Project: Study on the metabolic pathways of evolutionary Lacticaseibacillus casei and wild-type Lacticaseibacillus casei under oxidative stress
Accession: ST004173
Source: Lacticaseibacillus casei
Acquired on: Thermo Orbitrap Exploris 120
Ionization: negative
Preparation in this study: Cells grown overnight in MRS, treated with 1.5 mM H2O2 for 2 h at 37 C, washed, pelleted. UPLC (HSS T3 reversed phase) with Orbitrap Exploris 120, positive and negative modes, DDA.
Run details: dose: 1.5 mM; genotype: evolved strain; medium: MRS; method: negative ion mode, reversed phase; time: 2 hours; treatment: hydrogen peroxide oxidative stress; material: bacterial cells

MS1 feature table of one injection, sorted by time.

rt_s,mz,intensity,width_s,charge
42,331.126,1.6e6,2,-
42,299.136,1.6e6,2,-
42,288.120,1.5e6,2,-
42,558.216,1.5e6,2,-
42,345.141,1.4e6,2,-
42,430.158,1.3e6,2,-
42,443.190,1.2e6,2,-
42,515.211,1.2e6,2,-
42,402.163,1.2e6,2,-
42,272.089,1.1e6,2,-
42,474.184,1.1e6,2,-
42,519.206,1.0e6,2,-
42,339.095,9.7e5,2,-
42,318.131,9.7e5,2,-
42,517.190,9.6e5,2,-
42,307.115,9.2e5,4,-
42,187.072,9.1e5,2,-
42,351.105,9.0e5,4,-
42,433.158,8.8e5,2,-
42,185.093,8.7e5,3,-
42,381.115,8.6e5,2,1
42,378.151,7.6e5,1,-
42,432.174,7.6e5,2,-
42,490.179,7.1e5,1,-
42,370.173,7.1e5,2,-
42,192.033,7.0e5,2,-
42,258.110,6.9e5,3,-
42,393.152,6.9e5,2,-
42,332.146,6.7e5,2,-
42,531.205,6.4e5,1,-
42,290.136,6.4e5,1,-
42,316.098,6.3e5,2,-
42,422.142,6.3e5,3,-
42,150.042,6.3e5,2,-
42,360.071,6.3e5,1,-
42,343.125,6.1e5,1,-
42,266.088,5.9e5,3,-
42,184.073,5.6e5,2,-
42,365.156,5.5e5,2,-
42,331.199,5.2e5,1,-
42,521.210,5.1e5,1,-
42,397.114,5.1e5,4,-
42,476.164,5.1e5,2,-
42,298.070,5.0e5,1,-
42,618.146,5.0e5,2,-
42,373.209,4.8e5,2,-
42,485.200,4.6e5,1,-
42,373.099,4.4e5,3,-
42,572.232,3.6e6,2,1
42,217.083,3.0e6,2,-
42,256.094,2.7e6,2,-
42,173.057,2.4e6,2,-
42,428.178,2.0e6,2,1
42,260.125,1.9e6,2,-
42,197.013,1.9e6,3,-
42,160.025,1.8e6,3,-
42,116.072,1.8e6,3,-
42,284.136,1.7e6,2,-
42,115.004,1.6e6,3,-
42,359.157,1.4e6,2,-
42,341.146,1.4e6,2,-
42,520.172,1.4e6,2,-
42,282.083,1.4e6,2,-
42,126.020,1.3e6,2,-
42,341.120,1.2e6,2,-
42,173.093,1.2e6,2,-
42,513.124,1.2e6,2,-
42,299.099,1.2e6,2,-
42,324.094,1.1e6,3,-
42,171.078,1.1e6,2,-
42,687.259,1.1e6,2,-
42,329.147,1.1e6,2,-
42,458.188,9.6e5,2,-
42,229.083,9.2e5,3,-
42,242.115,9.2e5,2,-
42,287.136,8.8e5,2,-
42,556.237,8.6e5,2,-
42,301.152,8.4e5,2,-
42,374.168,8.3e5,2,-
42,470.188,8.2e5,2,-
42,163.061,7.8e5,2,-
42,349.125,7.5e5,2,-
42,484.216,6.9e5,2,-
42,375.152,6.8e5,2,-
42,491.163,6.3e5,2,-
42,204.051,6.2e5,3,-
42,501.195,5.9e5,1,-
42,201.088,5.7e5,2,-
42,600.226,5.6e5,1,-
42,356.157,5.5e5,2,-
42,533.185,5.5e5,1,-
42,315.060,5.5e5,4,-
42,229.047,5.5e5,2,-
42,330.061,5.2e5,2,-
42,292.104,5.1e5,3,-
42,325.088,5.1e5,1,-
42,614.241,4.9e5,1,-
42,588.227,4.9e5,1,-
42,540.243,4.7e5,2,-
42,412.183,4.7e5,2,-
42,536.167,4.7e5,2,-
42,621.201,4.6e5,1,-
42,352.082,4.4e5,2,-
42,357.141,4.3e5,2,-
42,541.164,4.2e5,2,-
43,144.030,3.6e6,3,-
43,245.114,3.0e6,2,-
43,102.020,2.7e6,3,-
43,255.072,1.9e6,4,-
43,188.093,1.7e6,2,-
43,217.119,1.1e6,2,-
43,187.109,9.6e5,2,-
43,499.215,9.4e5,2,-
43,244.130,8.7e5,2,-
43,146.082,8.6e5,2,-
43,488.199,7.9e5,2,-
43,670.204,6.6e5,3,-
43,351.141,6.4e5,2,-
43,232.046,6.2e5,4,-
43,268.142,6.2e5,2,-
43,245.078,6.0e5,2,-
43,629.254,5.7e5,2,-
43,347.040,4.9e5,2,-
43,542.145,4.8e5,2,-
43,685.280,4.8e5,2,-
43,445.206,4.7e5,1,-
43,242.052,2.1e6,6,-
43,575.232,1.0e6,1,-
43,313.044,7.9e5,3,-
43,251.077,7.3e5,2,-
43,444.023,6.3e5,7,-
43,395.131,4.7e5,2,-
43,526.148,4.2e5,3,-
43,98.025,4.5e5,8,-
43,162.041,4.3e5,3,-
44,112.986,3.3e6,3,-
44,160.062,1.7e6,3,-
44,117.019,1.6e6,7,-
44,386.130,7.8e5,5,-
44,128.960,7.4e5,2,-
44,711.219,4.7e5,4,-
44,120.038,4.5e5,10,-
44,164.957,2.5e6,3,-
44,131.035,2.4e6,9,-
44,290.088,2.2e6,3,-
44,173.104,9.9e5,4,-
44,302.101,9.9e5,3,-
44,180.931,5.5e5,3,-
44,214.049,5.0e5,3,-
44,271.081,4.4e5,4,-
44,396.993,1.8e6,3,-
44,283.034,8.3e5,4,-
44,266.005,6.4e5,3,-
44,352.853,6.4e5,2,-
44,131.046,5.5e5,5,-
44,284.099,5.3e5,4,-
44,298.114,4.7e5,3,-
44,216.928,2.4e6,3,-
44,96.965,1.8e6,2,-
44,336.879,1.4e6,3,-
44,116.035,1.1e6,6,-
44,238.900,9.2e5,3,-
44,96.974,6.5e5,3,-
44,292.924,6.1e5,3,-
44,283.024,5.9e5,3,-
44,412.966,5.9e5,3,-
44,206.049,5.7e5,3,-
44,345.020,5.5e5,3,-
44,302.136,4.8e5,3,-
44,388.054,4.5e5,3,-
45,164.948,3.4e6,4,-
45,232.893,3.2e6,3,-
45,314.906,1.3e6,2,-
45,265.995,1.0e6,3,-
45,244.023,8.6e5,3,-
45,232.902,7.7e5,3,-
45,198.908,6.3e5,3,-
45,293.028,5.9e5,6,-
45,82.954,4.9e5,5,-
45,314.896,3.0e6,3,-
45,438.091,1.3e6,3,-
45,426.022,1.2e6,8,-
45,238.892,1.1e6,3,-
45,330.870,9.6e5,3,-
45,763.184,9.0e5,5,-
45,125.001,8.4e5,6,-
45,154.919,7.9e5,4,-
45,218.914,7.7e5,4,-
45,180.921,7.1e5,3,-
45,284.990,6.3e5,3,-
45,326.110,5.7e5,4,-
45,147.049,5.3e5,4,-
45,251.980,4.7e5,3,-
45,336.869,2.0e6,3,-
45,601.130,1.4e6,4,-
45,186.929,6.4e5,3,-
45,614.998,4.7e5,2,-
46,341.029,1.7e6,7,-
46,352.842,1.2e6,3,-
46,315.000,9.3e5,4,-
